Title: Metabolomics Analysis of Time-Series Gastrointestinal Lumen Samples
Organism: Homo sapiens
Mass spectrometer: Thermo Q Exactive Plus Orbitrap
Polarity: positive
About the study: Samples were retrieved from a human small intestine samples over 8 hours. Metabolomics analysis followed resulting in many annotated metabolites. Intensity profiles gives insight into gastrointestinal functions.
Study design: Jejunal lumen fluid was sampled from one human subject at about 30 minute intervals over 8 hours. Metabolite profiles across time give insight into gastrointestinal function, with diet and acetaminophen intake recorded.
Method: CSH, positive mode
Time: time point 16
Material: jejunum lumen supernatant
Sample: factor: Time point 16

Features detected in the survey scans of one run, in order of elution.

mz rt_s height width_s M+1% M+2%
714.6256 635 1.2e5 4 - -
800.7175 636 7.3e5 4 60 25
214.0354 636 6.9e5 7 - -
842.7637 636 6.1e5 5 67 17
793.6140 636 5.9e5 4 49 19
799.6960 636 2.1e5 4 - -
786.8429 636 1.3e5 8 - -
1167.9170 636 1.2e5 2 - -
828.7485 636 1.2e5 5 - -
856.7794 636 4.3e5 4 52 -
449.3393 636 3.0e5 69 - -
385.3481 636 2.7e5 4 39 -
367.3373 636 2.5e5 4 - -
369.3529 636 2.5e5 5 - -
200.1928 636 1.8e5 14 - -
341.3177 636 1.5e5 13 - -
170.0277 636 1.3e5 2 - -
339.3466 636 1.2e5 2 - -
401.3752 636 1.2e5 6 - -
214.0678 637 2.7e5 3 - -
619.5085 637 2.3e5 4 49 -
232.1151 638 1.2e5 23 - -
558.8589 638 1.2e5 3 - -
281.2683 639 1.7e5 2 - -
210.0592 639 1.7e5 5 - -
142.0044 640 4.2e5 11 - -
644.8512 640 1.2e5 3 - -
478.8456 641 1.6e5 17 - -
153.1392 642 3.4e5 124 - -
214.1130 642 2.5e5 7 - -
800.7174 642 6.8e5 4 52 16
799.6959 642 2.0e5 3 - -
196.1201 642 1.2e5 4 - -
369.3531 643 7.4e5 4 25 7
842.7641 643 5.9e5 4 70 -
856.7797 643 3.6e5 5 60 12
741.5975 643 2.1e5 5 - -
546.8336 643 2.0e5 5 - -
423.4003 643 1.7e5 2 - -
1426.3933 643 1.6e5 2 88 63
1424.3965 643 1.5e5 2 - -
588.8217 643 1.2e5 6 - -
815.7144 643 1.2e5 2 - -
794.6170 643 1.9e5 5 52 -
196.1599 643 1.6e5 9 - -
666.8381 643 1.2e5 4 - -
363.9314 644 1.2e5 2 - -
214.1496 644 7.0e5 5 - -
292.2273 644 1.3e5 3 - -
742.6010 644 1.3e5 4 - -
196.1623 645 1.3e5 6 - -
144.1753 645 2.4e5 132 - -
159.0273 645 1.6e5 36 - -
139.1235 646 7.9e5 15 - -
213.2290 646 2.0e5 3 - -
258.1508 647 2.1e5 8 - -
124.0874 647 1.1e5 6 - -
804.5498 648 1.3e5 7 - -
214.1466 648 7.8e5 18 - -
334.2366 648 1.8e5 9 - -
469.3308 649 1.6e5 5 - -
352.2472 649 1.2e5 4 - -
187.0583 650 2.6e5 89 - -
214.1194 650 2.3e5 5 - -
214.1129 651 1.9e5 4 - -
321.2611 651 1.4e5 2 - -
214.0311 652 7.3e5 8 - -
894.8523 652 1.5e5 3 - -
829.7295 652 3.6e5 4 67 -
824.7742 653 3.4e5 4 59 -
198.1969 653 1.5e5 9 - -
304.2623 653 1.5e5 10 - -
412.8550 653 1.3e5 2 - -
718.8553 653 1.2e5 3 - -
172.1339 653 1.2e5 5 - -
852.8046 653 1.1e5 3 - -
760.8251 653 1.6e5 5 - -
257.1693 653 1.4e5 2 - -
895.8556 653 1.3e5 3 - -
256.0473 654 1.2e5 12 - -
214.9574 655 1.9e5 4 - -
121.0289 655 1.2e5 3 - -
227.9561 655 1.3e5 7 - -
140.1270 655 1.2e5 3 - -
125.1079 655 7.3e5 232 - -
214.1445 655 5.7e5 6 - -
213.2329 655 1.3e5 6 - -
401.3752 655 1.2e5 3 - -
466.3814 655 1.2e5 6 - -
196.1805 656 1.9e5 5 - -
198.1968 656 1.7e5 3 - -
1378.2429 656 6.7e5 5 90 55
708.6683 656 4.1e5 4 57 -
1404.2556 656 2.5e5 4 110 56
729.5972 656 1.6e5 7 - -
1352.2257 657 4.1e5 3 93 52
217.1957 657 3.4e5 4 - -
191.1801 657 3.3e5 4 - -
736.6996 657 3.0e5 4 60 -
687.6078 657 2.5e5 5 60 -
